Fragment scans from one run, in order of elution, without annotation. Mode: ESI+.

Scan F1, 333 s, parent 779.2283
779.226; 1000 / 744.197; 163 / 727.509; 60 / 719.258; 30 / 506.122; 88 / 505.100; 31 / 448.117; 77 / 447.131; 47 / 446.111; 80 / 432.093; 63 / 431.080; 46 / 374.115; 32 / 374.098; 53 / 373.111; 31 / 373.093; 57 / 372.120; 52 / 372.099; 75 / 371.102; 85 / 358.063; 74 / 357.064; 115 / 356.066; 73 / 355.080; 76 / 343.017; 62 / 342.024; 57 / 283.049; 73 / 268.997; 62 / 185.074; 82 / 184.073; 457

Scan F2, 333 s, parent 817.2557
817.261; 1000 / 806.553; 49 / 806.505; 40 / 800.561; 8 / 800.531; 40 / 800.502; 20 / 782.537; 24 / 655.592; 15 / 470.223; 25 / 318.186; 20 / 220.179; 42 / 219.176; 122 / 184.076; 35 / 179.103; 50 / 59.063; 62

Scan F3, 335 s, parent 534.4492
534.452; 1000 / 517.336; 69 / 517.221; 28 / 475.390; 106 / 457.283; 39 / 439.121; 76 / 397.049; 109 / 144.116; 29 / 88.113; 500

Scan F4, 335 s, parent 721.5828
721.575; 1000 / 606.551; 28 / 184.072; 168

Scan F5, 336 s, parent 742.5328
742.537; 1000 / 740.162; 7 / 725.499; 38 / 724.613; 6 / 707.539; 6 / 683.475; 39 / 683.405; 36 / 627.535; 127 / 601.511; 16 / 599.506; 192 / 559.492; 17 / 447.346; 29 / 421.272; 6 / 352.356; 15 / 341.304; 15 / 287.241; 8 / 279.157; 7 / 184.072; 35

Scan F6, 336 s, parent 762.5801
762.579; 1000 / 704.523; 604 / 621.485; 241 / 577.511; 104 / 184.073; 119

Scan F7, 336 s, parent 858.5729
800.537; 41 / 798.525; 81 / 798.468; 49 / 776.514; 168 / 771.553; 48 / 771.492; 52 / 771.474; 107 / 717.431; 81 / 673.620; 152 / 673.574; 97 / 673.517; 1000 / 651.540; 99 / 651.523; 91 / 604.301; 42 / 564.518; 68 / 427.247; 95 / 339.293; 55 / 219.180; 40 / 219.169; 74 / 207.997; 266 / 184.073; 178 / 74.099; 237

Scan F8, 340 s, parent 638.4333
638.433; 867 / 621.310; 1000 / 565.250; 156 / 509.182; 209 / 453.117; 51 / 335.175; 30 / 279.117; 34 / 223.051; 38 / 88.113; 149

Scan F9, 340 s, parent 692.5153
692.523; 1000 / 675.496; 43 / 577.518; 57 / 549.487; 554 / 414.269; 86 / 413.265; 54 / 302.142; 23 / 301.139; 29 / 184.072; 208

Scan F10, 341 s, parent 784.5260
784.518; 1000 / 643.464; 49 / 599.499; 128 / 219.173; 786

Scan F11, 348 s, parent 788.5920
730.539; 1000 / 647.503; 126 / 603.532; 893 / 602.520; 54 / 601.516; 36 / 184.073; 191

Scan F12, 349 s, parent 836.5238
695.504; 178 / 651.535; 1000

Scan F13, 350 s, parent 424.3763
424.381; 1000 / 407.389; 345 / 407.332; 153 / 301.143; 33 / 239.151; 189 / 239.135; 59 / 172.095; 345 / 126.082; 64 / 90.016; 72 / 59.064; 15

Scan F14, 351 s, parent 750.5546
750.558; 1000 / 692.522; 129 / 609.516; 12 / 609.482; 30 / 578.522; 138 / 577.525; 22 / 553.523; 6 / 443.257; 31 / 184.073; 111

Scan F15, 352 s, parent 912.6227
854.565; 590 / 727.564; 1000 / 184.072; 33

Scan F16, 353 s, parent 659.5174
659.517; 1000 / 601.459; 90 / 583.469; 16 / 583.442; 19 / 583.422; 16 / 510.444; 25 / 496.437; 42 / 471.396; 133 / 414.286; 18 / 413.303; 29 / 399.278; 13 / 185.082; 15 / 59.063; 47

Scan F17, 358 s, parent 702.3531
685.551; 141 / 685.496; 33 / 685.447; 60 / 684.553; 119 / 604.524; 44 / 576.499; 61 / 561.506; 31 / 561.489; 136 / 390.271; 34 / 364.258; 105 / 355.063; 48 / 339.291; 77 / 313.274; 35 / 311.247; 30 / 308.291; 124 / 282.280; 176 / 185.076; 109 / 184.072; 1000

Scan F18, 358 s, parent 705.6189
703.327; 75 / 687.571; 135 / 186.077; 340 / 185.076; 614 / 184.073; 1000 / 125.000; 50

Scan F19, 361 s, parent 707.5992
705.285; 56 / 186.076; 33 / 185.075; 317 / 184.072; 1000 / 124.999; 34

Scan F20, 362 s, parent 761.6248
759.162; 45 / 703.573; 698 / 649.515; 35 / 620.529; 181 / 604.536; 99 / 577.519; 33 / 576.504; 588 / 575.502; 69 / 185.075; 120 / 184.072; 1000

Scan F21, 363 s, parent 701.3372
684.478; 49 / 683.564; 1000 / 682.570; 125 / 603.528; 161 / 575.505; 57 / 560.492; 35 / 521.513; 406 / 520.516; 95 / 503.501; 143 / 502.509; 44 / 283.278; 31 / 282.284; 32 / 265.272; 174 / 264.269; 264 / 184.072; 293

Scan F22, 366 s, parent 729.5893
729.581; 1000 / 727.263; 29 / 711.577; 50 / 670.451; 149 / 669.445; 21 / 546.457; 83 / 545.452; 19 / 524.476; 44 / 184.073; 470 / 146.982; 25 / 124.999; 18

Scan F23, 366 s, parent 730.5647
728.257; 42 / 712.576; 67 / 671.449; 106 / 547.455; 57 / 185.076; 222 / 184.073; 1000

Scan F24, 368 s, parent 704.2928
686.558; 47 / 185.077; 104 / 184.073; 1000

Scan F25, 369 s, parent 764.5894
706.537; 1000 / 623.502; 514 / 337.271; 31 / 184.073; 136

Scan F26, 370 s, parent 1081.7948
1081.790; 1000 / 1077.053; 31 / 751.569; 98 / 729.577; 80 / 729.521; 251 / 729.483; 75 / 728.574; 19 / 728.514; 586 / 707.540; 25 / 706.555; 19 / 669.457; 76 / 669.427; 41

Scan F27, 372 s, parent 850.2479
850.249; 1000 / 815.213; 123 / 732.552; 17 / 665.549; 21 / 577.123; 22 / 519.137; 25 / 503.107; 38 / 445.120; 134 / 429.088; 102 / 415.036; 12 / 371.100; 205 / 355.068; 281 / 341.017; 63 / 297.083; 23 / 281.051; 61 / 266.999; 24 / 223.063; 21 / 221.083; 9

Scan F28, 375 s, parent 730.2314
727.563; 34 / 706.567; 31 / 589.516; 50 / 185.075; 68 / 184.073; 1000 / 125.001; 35

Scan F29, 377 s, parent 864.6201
806.568; 1000 / 679.565; 212 / 184.073; 92

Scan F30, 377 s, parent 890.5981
890.594; 1000 / 832.586; 241 / 830.519; 26 / 810.673; 63 / 807.566; 36 / 792.659; 188 / 790.660; 73 / 705.581; 822 / 630.596; 34 / 613.559; 79

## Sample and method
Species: Mus musculus
Study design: Male C57BL6 mice were fed control or high-fat diet, some given streptozotocin, and some switched back from high-fat to control chow (diet reversal). Plasma, sciatic nerve and dorsal root ganglia were collected at 16 or 24 weeks of age to study effects on neuropathy by lipidomics.
Time: 16 weeks of age
Strain: C57BL/6
Material: sciatic nerve
Treatment: high-fat diet plus streptozotocin
Data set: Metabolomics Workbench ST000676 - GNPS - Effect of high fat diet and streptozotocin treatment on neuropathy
